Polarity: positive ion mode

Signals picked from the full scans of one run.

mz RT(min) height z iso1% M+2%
538.535 15.20 3.1e1 - - -
494.806 15.20 2.2e1 - - -
618.591 15.20 1.3e1 - - -
402.831 15.20 9.1e0 - - -
568.589 15.21 1.8e1 - - -
258.914 15.21 1.7e1 - - -
535.498 15.22 1.1e1 - - -
111.279 15.22 1.1e1 - - -
101.011 15.23 3.5e1 - - -
566.555 15.23 2.4e1 - - -
588.553 15.23 2.0e1 - - -
302.900 15.23 1.7e1 - - -
149.031 15.23 1.0e1 - - -
111.283 15.23 9.4e0 - - -
710.659 15.23 6.1e0 - - -
110.020 15.24 2.9e1 - - -
550.536 15.24 2.5e1 - - -
581.583 15.24 1.5e1 - - -
186.000 15.24 9.1e0 - - -
102.012 15.24 8.1e0 - - -
244.888 15.25 2.7e1 - - -
494.815 15.25 2.1e1 - - -
486.509 15.25 8.1e0 - - -
114.018 15.26 2.9e1 - - -
574.529 15.26 1.9e1 - - -
520.495 15.26 1.6e1 - - -
102.132 15.26 1.2e1 - - -
578.564 15.26 2.4e1 - - -
146.985 15.26 2.4e1 - - -
662.665 15.26 1.7e1 - - -
103.959 15.26 1.5e1 - - -
182.189 15.26 1.3e1 - - -
928.240 15.26 1.0e1 - - -
556.578 15.26 9.1e0 - - -
105.955 15.26 7.0e0 - - -
522.510 15.27 3.2e1 - - -
536.520 15.28 3.0e1 - - -
256.913 15.28 2.6e1 - - -
576.549 15.28 2.4e1 - - -
100.963 15.29 2.7e1 - - -
207.023 15.29 1.5e1 - - -
509.497 15.29 1.4e1 - - -
110.950 15.29 1.0e1 - - -
240.895 15.29 6.1e0 - - -
156.999 15.30 1.8e1 - - -
632.627 15.30 1.6e1 - - -
537.534 15.30 1.5e1 - - -
535.532 15.30 1.3e1 - - -
215.895 15.30 1.2e1 - - -
579.578 15.30 1.0e1 - - -
625.639 15.30 1.0e1 - - -
172.988 15.30 8.3e0 - - -
273.164 15.30 8.1e0 - - -
117.961 15.31 2.3e1 - - -
622.645 15.31 2.0e1 - - -
615.571 15.31 9.1e0 - - -
128.955 15.31 6.1e0 - - -
582.603 15.31 2.1e1 - - -
660.641 15.31 1.8e1 - - -
138.982 15.32 3.3e1 - - -
510.498 15.32 2.9e1 - - -
580.580 15.32 2.8e1 - - -
146.981 15.32 2.8e1 - - -
674.671 15.32 1.5e1 - - -
611.642 15.32 1.3e1 - - -
600.552 15.32 1.2e1 - - -
603.579 15.32 1.2e1 - - -
500.527 15.32 8.1e0 - - -
655.596 15.32 6.7e0 - - -
541.209 15.32 5.1e0 - - -
496.492 15.33 1.9e1 - - -
630.611 15.33 1.8e1 - - -
646.631 15.33 1.5e1 - - -
702.666 15.33 1.2e1 - - -
142.994 15.34 3.5e1 - - -
548.528 15.34 2.1e1 - - -
156.994 15.34 2.0e1 - - -
518.481 15.34 1.3e1 - - -
167.988 15.34 1.3e1 - - -
100.954 15.34 1.1e1 - - -
124.090 15.34 8.1e0 - - -
534.505 15.35 2.4e1 - - -
662.656 15.35 2.1e1 - - -
285.917 15.35 1.5e1 - - -
102.091 15.35 1.0e1 - - -
171.148 15.35 9.3e0 - - -
102.131 15.36 1.6e1 - - -
541.566 15.36 1.1e1 - - -
457.343 15.36 9.1e0 - - -
574.542 15.37 2.1e1 - - -
628.569 15.37 1.4e1 - - -
111.850 15.37 1.3e1 - - -
111.279 15.37 1.0e1 - - -
566.569 15.37 3.5e1 - - -
453.796 15.37 3.3e1 - - -
664.677 15.37 1.7e1 - - -
399.312 15.37 1.0e1 - - -
112.980 15.37 6.3e0 - - -
596.610 15.38 2.0e1 - - -
621.615 15.38 1.5e1 - - -
637.656 15.38 1.2e1 - - -
480.464 15.38 1.2e1 - - -
928.224 15.38 1.1e1 - - -
538.538 15.39 3.5e1 - - -
650.657 15.39 2.4e1 - - -
520.489 15.39 1.8e1 - - -
600.560 15.39 1.6e1 - - -
549.526 15.39 1.3e1 - - -
645.610 15.39 1.3e1 - - -
183.962 15.39 1.2e1 - - -
147.965 15.39 6.2e0 - - -
157.092 15.39 6.1e0 - - -
606.596 15.40 3.0e1 - - -
537.523 15.40 1.9e1 - - -
609.600 15.40 1.3e1 - - -
524.525 15.41 3.5e1 - - -
564.558 15.41 3.2e1 - - -
662.678 15.41 1.6e1 - - -
566.576 15.42 3.5e1 - - -
110.023 15.42 1.9e1 - - -
631.583 15.42 1.4e1 - - -
313.275 15.42 1.3e1 - - -
536.528 15.42 3.1e1 - - -
634.639 15.42 2.7e1 - - -
644.630 15.42 1.7e1 - - -
552.554 15.43 3.3e1 - - -
508.494 15.43 2.2e1 - - -
136.019 15.43 1.0e1 - - -
579.562 15.44 2.1e1 - - -
536.514 15.45 2.7e1 - - -
520.501 15.45 1.7e1 - - -
495.480 15.45 1.0e1 - - -
131.532 15.45 6.1e0 - - -
142.992 15.46 3.3e1 - - -
453.792 15.46 2.6e1 - - -
567.577 15.46 2.3e1 - - -
103.959 15.46 1.9e1 - - -
109.520 15.46 1.1e1 - - -
608.610 15.47 3.3e1 - - -
614.564 15.47 1.8e1 - - -
512.524 15.47 1.8e1 - - -
927.247 15.47 1.7e1 - - -
555.559 15.47 1.6e1 - - -
105.958 15.47 6.1e0 - - -
578.574 15.47 3.4e1 - - -
576.561 15.47 3.1e1 - - -
526.547 15.47 2.3e1 - - -
650.660 15.47 1.7e1 - - -
634.631 15.48 2.3e1 - - -
581.569 15.48 1.8e1 - - -
241.887 15.48 1.5e1 - - -
659.646 15.48 1.1e1 - - -
102.508 15.48 1.1e1 - - -
496.493 15.49 2.6e1 - - -
286.906 15.49 2.1e1 - - -
690.671 15.49 2.0e1 - - -
556.512 15.49 8.1e0 - - -
697.644 15.49 5.1e0 - - -
620.612 15.50 3.0e1 - - -
590.570 15.50 2.8e1 - - -
544.483 15.50 1.2e1 - - -
507.273 15.50 1.1e1 - - -
519.476 15.50 1.0e1 - - -
341.908 15.50 9.1e0 - - -
652.665 15.51 2.6e1 - - -
568.580 15.51 2.4e1 - - -
577.543 15.51 1.6e1 - - -
656.615 15.51 1.5e1 - - -
165.995 15.52 3.0e1 - - -
574.532 15.52 2.6e1 - - -
635.633 15.52 2.2e1 - - -
136.023 15.52 1.1e1 - - -
698.673 15.52 1.1e1 - - -
285.916 15.52 1.0e1 - - -
244.894 15.53 2.3e1 - - -
602.574 15.53 2.4e1 - - -
614.547 15.53 2.1e1 - - -
644.606 15.53 2.0e1 - - -
630.604 15.53 1.9e1 - - -
628.576 15.53 1.9e1 - - -
561.517 15.53 1.7e1 - - -
702.677 15.53 9.1e0 - - -
593.579 15.54 2.4e1 - - -
537.525 15.54 2.2e1 - - -
100.955 15.54 1.6e1 - - -
700.697 15.54 9.1e0 - - -
499.510 15.54 8.7e0 - - -
636.655 15.55 2.5e1 - - -
548.516 15.55 2.4e1 - - -
547.504 15.55 1.3e1 - - -
113.516 15.55 1.1e1 - - -
536.527 15.56 3.1e1 - - -
622.640 15.56 3.1e1 - - -
618.599 15.56 2.8e1 - - -
539.540 15.56 2.5e1 - - -
560.518 15.56 2.2e1 - - -
498.497 15.56 2.0e1 - - -
313.907 15.56 1.8e1 - - -
101.969 15.56 1.1e1 - - -
124.966 15.56 7.1e0 - - -
510.500 15.57 2.6e1 - - -
456.465 15.57 1.1e1 - - -
568.575 15.58 2.8e1 - - -
553.545 15.58 2.1e1 - - -
549.531 15.58 1.8e1 - - -
581.589 15.58 1.8e1 - - -
572.518 15.58 1.4e1 - - -
494.455 15.58 1.2e1 - - -
470.480 15.58 1.0e1 - - -
570.604 15.58 1.0e1 - - -
550.532 15.58 3.3e1 - - -
244.887 15.58 2.2e1 - - -
525.521 15.58 1.7e1 - - -
617.593 15.58 1.5e1 - - -
117.957 15.58 1.0e1 - - -
167.990 15.58 9.1e0 - - -
526.535 15.59 2.6e1 - - -
637.637 15.59 1.8e1 - - -
614.552 15.59 1.7e1 - - -
603.576 15.59 1.3e1 - - -
646.628 15.60 2.3e1 - - -
638.652 15.60 2.2e1 - - -
534.505 15.60 2.2e1 - - -
110.023 15.60 2.2e1 - - -
509.506 15.60 1.3e1 - - -
183.962 15.60 1.2e1 - - -
207.020 15.60 9.1e0 - - -
100.960 15.61 1.9e1 - - -
694.703 15.61 1.2e1 - - -
647.640 15.61 1.2e1 - - -
668.618 15.61 1.0e1 - - -
652.675 15.62 1.4e1 - - -
630.605 15.63 1.9e1 - - -
561.524 15.63 1.7e1 - - -
113.962 15.63 1.2e1 - - -
112.083 15.63 6.1e0 - - -
550.540 15.64 3.4e1 - - -
547.503 15.64 1.2e1 - - -
313.272 15.64 8.1e0 - - -
594.608 15.64 3.3e1 - - -
618.595 15.64 2.6e1 - - -
674.664 15.64 2.2e1 - - -
563.542 15.64 2.2e1 - - -
101.965 15.64 1.2e1 - - -
604.588 15.65 3.2e1 - - -
508.502 15.65 2.6e1 - - -
560.528 15.65 1.8e1 - - -
542.559 15.65 1.7e1 - - -
527.548 15.65 1.1e1 - - -
766.695 15.65 6.1e0 - - -
146.981 15.66 2.8e1 - - -
586.535 15.66 1.5e1 - - -
453.789 15.67 2.0e1 - - -
528.563 15.67 1.7e1 - - -
511.487 15.67 1.4e1 - - -
149.936 15.67 7.1e0 - - -
590.579 15.68 3.2e1 - - -
165.990 15.68 2.1e1 - - -
539.534 15.68 1.9e1 - - -
512.526 15.68 1.8e1 - - -
621.603 15.69 2.0e1 - - -
619.591 15.69 1.9e1 - - -
115.966 15.69 2.6e1 - - -
165.994 15.69 2.5e1 - - -
512.517 15.70 1.7e1 - - -
688.678 15.70 1.7e1 - - -
718.757 15.70 8.1e0 - - -
534.508 15.71 3.0e1 - - -
644.615 15.71 2.2e1 - - -
672.640 15.71 2.0e1 - - -
630.594 15.71 2.0e1 - - -
117.958 15.71 1.1e1 - - -
149.029 15.71 9.1e0 - - -
606.599 15.72 3.5e1 - - -
548.519 15.72 3.0e1 - - -
656.605 15.72 1.7e1 - - -
443.339 15.72 1.0e1 - - -
695.634 15.72 8.5e0 - - -
639.145 15.72 8.1e0 - - -
652.674 15.73 2.0e1 - - -
682.618 15.73 1.4e1 - - -
183.962 15.73 7.3e0 - - -
186.979 15.74 3.1e1 - - -
617.587 15.74 1.8e1 - - -
663.477 15.74 1.0e1 - - -
137.964 15.74 8.1e0 - - -
658.633 15.75 2.3e1 - - -
575.523 15.75 1.9e1 - - -
715.206 15.75 1.8e1 - - -
273.167 15.75 1.4e1 - - -
493.437 15.75 5.1e0 - - -
534.495 15.75 2.4e1 - - -
591.567 15.75 2.0e1 - - -
623.635 15.75 1.9e1 - - -
546.505 15.76 2.6e1 - - -
579.563 15.76 2.3e1 - - -
138.977 15.76 2.1e1 - - -
110.020 15.76 1.4e1 - - -
526.425 15.76 1.0e1 - - -
145.957 15.77 3.5e1 - - -
620.605 15.77 3.4e1 - - -
582.593 15.77 3.4e1 - - -
539.534 15.77 2.3e1 - - -
654.635 15.77 1.8e1 - - -
157.084 15.77 1.2e1 - - -
105.954 15.77 1.1e1 - - -
522.510 15.78 2.4e1 - - -
384.353 15.78 2.3e1 - - -
577.557 15.78 1.9e1 - - -
521.485 15.78 1.3e1 - - -
568.579 15.79 3.5e1 - - -
928.246 15.79 1.7e1 - - -
720.737 15.79 1.5e1 - - -
504.459 15.79 1.1e1 - - -
302.899 15.79 8.1e0 - - -
596.613 15.80 2.6e1 - - -
617.578 15.80 2.3e1 - - -
217.117 15.80 1.0e1 - - -
565.534 15.80 2.1e1 - - -
560.521 15.80 1.8e1 - - -
138.984 15.80 1.8e1 - - -
391.280 15.80 1.1e1 - - -
702.697 15.80 1.1e1 - - -
525.518 15.81 2.2e1 - - -
609.621 15.81 2.0e1 - - -
453.795 15.81 1.8e1 - - -
273.173 15.81 1.5e1 - - -
301.151 15.81 1.2e1 - - -
572.537 15.81 1.1e1 - - -
245.886 15.82 3.2e1 - - -
638.662 15.82 2.5e1 - - -
640.609 15.82 1.8e1 - - -
651.637 15.82 1.6e1 - - -
547.511 15.82 1.4e1 - - -
695.664 15.82 7.1e0 - - -
574.541 15.83 2.5e1 - - -
103.958 15.83 2.4e1 - - -
642.609 15.83 2.0e1 - - -
672.653 15.83 1.6e1 - - -
511.515 15.83 1.1e1 - - -
589.540 15.84 2.0e1 - - -
716.191 15.84 1.1e1 - - -
588.561 15.85 2.3e1 - - -
662.660 15.85 2.3e1 - - -
556.585 15.85 1.8e1 - - -
633.621 15.85 1.6e1 - - -
215.127 15.85 1.0e1 - - -
513.503 15.85 8.1e0 - - -
406.337 15.86 3.5e1 - - -
676.674 15.86 2.7e1 - - -
494.467 15.86 2.2e1 - - -
600.547 15.86 1.4e1 - - -
723.641 15.86 6.1e0 - - -
648.650 15.86 2.9e1 - - -
607.599 15.86 2.5e1 - - -
605.592 15.86 2.5e1 - - -
715.201 15.86 2.1e1 - - -
157.088 15.86 1.2e1 - - -
137.966 15.86 8.2e0 - - -
486.492 15.86 7.5e0 - - -
548.516 15.87 2.9e1 - - -
593.595 15.87 2.7e1 - - -
101.508 15.87 2.0e1 - - -
607.609 15.87 2.0e1 - - -
631.587 15.87 1.9e1 - - -
692.700 15.87 1.6e1 - - -
523.504 15.87 1.3e1 - - -
567.567 15.88 2.9e1 - - -
589.567 15.88 2.0e1 - - -
103.962 15.88 1.8e1 - - -
656.621 15.88 1.8e1 - - -
575.543 15.88 1.5e1 - - -
188.968 15.88 1.1e1 - - -
124.082 15.88 6.1e0 - - -
647.624 15.89 2.0e1 - - -
635.631 15.89 1.6e1 - - -
659.603 15.89 1.4e1 - - -
105.960 15.89 8.1e0 - - -
568.580 15.90 3.4e1 - - -
596.620 15.90 2.9e1 - - -
602.565 15.90 2.8e1 - - -
579.576 15.90 2.7e1 - - -
619.614 15.90 2.3e1 - - -
658.633 15.90 2.3e1 - - -
138.976 15.90 1.7e1 - - -
545.486 15.90 1.3e1 - - -
732.722 15.90 8.1e0 - - -
538.530 15.91 3.5e1 - - -
927.257 15.91 1.4e1 - - -
217.116 15.91 1.1e1 - - -
616.573 15.92 2.7e1 - - -
586.535 15.92 1.9e1 - - -
670.638 15.92 1.5e1 - - -
572.506 15.92 1.4e1 - - -
301.144 15.92 1.3e1 - - -
601.545 15.92 9.8e0 - - -
547.505 15.92 7.5e0 - - -
546.510 15.93 2.2e1 - - -
558.503 15.93 1.7e1 - - -
115.964 15.93 1.6e1 - - -
